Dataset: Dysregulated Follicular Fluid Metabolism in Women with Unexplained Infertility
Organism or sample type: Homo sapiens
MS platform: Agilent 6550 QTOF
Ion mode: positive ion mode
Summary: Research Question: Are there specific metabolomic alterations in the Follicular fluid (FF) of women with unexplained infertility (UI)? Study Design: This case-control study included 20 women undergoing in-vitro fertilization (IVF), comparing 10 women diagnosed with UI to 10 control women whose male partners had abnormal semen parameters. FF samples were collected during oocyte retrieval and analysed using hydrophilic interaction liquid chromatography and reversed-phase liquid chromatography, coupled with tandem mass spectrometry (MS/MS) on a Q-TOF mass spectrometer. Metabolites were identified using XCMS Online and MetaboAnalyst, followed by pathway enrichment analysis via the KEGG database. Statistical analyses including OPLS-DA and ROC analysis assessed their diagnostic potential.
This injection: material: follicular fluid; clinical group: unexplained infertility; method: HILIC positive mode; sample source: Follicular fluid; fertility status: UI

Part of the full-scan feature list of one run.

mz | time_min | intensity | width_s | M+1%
344.2185 | 1.39 | 5.5e3 | 24 | -
890.8062 | 1.39 | 5.2e3 | 36 | -
854.6887 | 1.39 | 5.1e3 | 95 | -
512.4622 | 1.39 | 4.9e3 | 15 | -
475.3196 | 1.39 | 4.4e3 | 31 | -
283.1726 | 1.39 | 4.1e3 | 17 | -
239.1467 | 1.39 | 3.6e3 | 21 | -
957.8572 | 1.39 | 3.5e3 | 17 | -
278.1725 | 1.39 | 3.4e3 | 17 | -
125.1058 | 1.39 | 3.3e3 | 14 | -
510.4471 | 1.39 | 3.2e3 | 17 | -
844.6491 | 1.39 | 3.1e3 | 87 | -
856.7204 | 1.39 | 3.1e3 | 33 | -
538.4785 | 1.39 | 3.0e3 | 11 | -
435.3258 | 1.39 | 2.7e3 | 31 | -
906.7258 | 1.39 | 1.8e3 | 26 | -
868.6658 | 1.39 | 1.7e3 | 17 | -
805.6116 | 1.43 | 4.9e3 | 30 | -
250.9853 | 1.43 | 4.2e3 | 17 | -
482.4083 | 1.43 | 3.6e3 | 43 | -
777.5730 | 1.43 | 3.2e3 | 30 | -
540.4928 | 1.43 | 3.0e3 | 11 | -
625.5117 | 1.43 | 2.2e3 | 13 | -
902.6936 | 1.43 | 2.0e3 | 24 | -
781.6099 | 1.48 | 1.1e4 | 36 | -
752.5519 | 1.48 | 1.0e4 | 46 | -
833.6424 | 1.48 | 9.6e3 | 43 | -
932.8540 | 1.48 | 9.0e3 | 20 | 63
748.5220 | 1.48 | 7.3e3 | 33 | 51
958.8692 | 1.48 | 7.0e3 | 20 | 59
764.5186 | 1.48 | 6.8e3 | 39 | 57
755.5956 | 1.48 | 6.1e3 | 33 | -
753.5706 | 1.48 | 6.1e3 | 43 | -
751.5504 | 1.48 | 5.4e3 | 36 | -
428.3692 | 1.48 | 4.9e3 | 28 | -
124.9982 | 1.48 | 4.3e3 | 36 | -
627.5281 | 1.48 | 4.0e3 | 31 | -
718.8093 | 1.48 | 3.9e3 | 33 | 49
778.5629 | 1.48 | 3.6e3 | 47 | -
754.5600 | 1.48 | 3.4e3 | 41 | -
779.5921 | 1.48 | 3.4e3 | 36 | -
724.5244 | 1.52 | 8.9e3 | 41 | -
740.5155 | 1.52 | 7.6e3 | 44 | -
431.3115 | 1.52 | 6.2e3 | 12 | -
715.5680 | 1.52 | 4.5e3 | 39 | -
208.1521 | 1.52 | 3.4e3 | 17 | -
412.2806 | 1.52 | 3.1e3 | 22 | -
839.6872 | 1.52 | 3.0e3 | 34 | -
678.5515 | 1.52 | 2.7e3 | 41 | -
687.5383 | 1.52 | 2.2e3 | 38 | -
268.2610 | 1.52 | 1.7e3 | 16 | -
160.1313 | 1.60 | 1.1e4 | 41 | -
296.1830 | 1.60 | 6.8e3 | 35 | -
849.6253 | 1.60 | 6.8e3 | 36 | -
102.1265 | 1.60 | 5.3e3 | 46 | -
837.6678 | 1.60 | 5.2e3 | 31 | -
691.5596 | 1.60 | 4.5e3 | 41 | -
746.8396 | 1.60 | 4.5e3 | 41 | 56
197.1377 | 1.60 | 3.9e3 | 58 | -
443.2749 | 1.60 | 3.7e3 | 16 | -
699.3998 | 1.60 | 3.7e3 | 16 | -
118.0852 | 1.60 | 2.6e3 | 47 | -
355.2807 | 1.60 | 2.4e3 | 49 | -
142.0952 | 1.60 | 2.3e3 | 44 | -
339.3417 | 1.60 | 2.3e3 | 47 | -
473.2600 | 1.60 | 2.2e3 | 36 | -
422.3224 | 1.60 | 2.1e3 | 23 | -
201.1003 | 1.60 | 2.0e3 | 39 | -
441.3278 | 1.64 | 8.4e3 | 36 | -
739.5085 | 1.64 | 4.8e3 | 36 | -
140.1165 | 1.64 | 3.2e3 | 47 | -
227.1480 | 1.64 | 2.4e3 | 47 | -
672.4037 | 1.64 | 1.9e3 | 12 | -
398.3221 | 1.68 | 5.6e3 | 35 | -
685.5580 | 1.68 | 2.8e3 | 44 | -
221.1682 | 1.68 | 2.7e3 | 18 | -
154.0957 | 1.68 | 2.3e3 | 44 | -
334.1765 | 1.68 | 2.0e3 | 39 | -
275.1034 | 1.75 | 2.9e3 | 44 | -
868.5443 | 1.75 | 2.7e3 | 29 | -
446.2393 | 1.75 | 2.6e3 | 20 | -
713.4921 | 1.75 | 2.1e3 | 32 | -
204.0669 | 1.75 | 1.8e3 | 44 | -
851.6403 | 1.79 | 8.7e3 | 36 | -
723.5326 | 1.79 | 6.3e3 | 35 | -
100.0748 | 1.79 | 5.8e3 | 30 | -
803.6780 | 1.79 | 4.3e3 | 44 | -
235.0586 | 1.79 | 3.7e3 | 35 | -
697.5188 | 1.79 | 3.1e3 | 35 | -
240.2299 | 1.79 | 2.8e3 | 28 | -
396.3074 | 1.79 | 2.7e3 | 31 | -
242.1264 | 1.79 | 2.2e3 | 44 | -
352.1867 | 1.79 | 1.7e3 | 21 | -
711.5331 | 1.79 | 1.6e3 | 19 | -
897.6272 | 1.79 | 1.6e3 | 16 | -
608.4582 | 1.79 | 1.5e3 | 32 | -
265.1194 | 1.79 | 1.4e3 | 26 | -
279.1348 | 1.86 | 3.9e3 | 49 | -
350.1711 | 1.86 | 3.6e3 | 49 | -
213.1321 | 1.86 | 2.7e3 | 44 | -
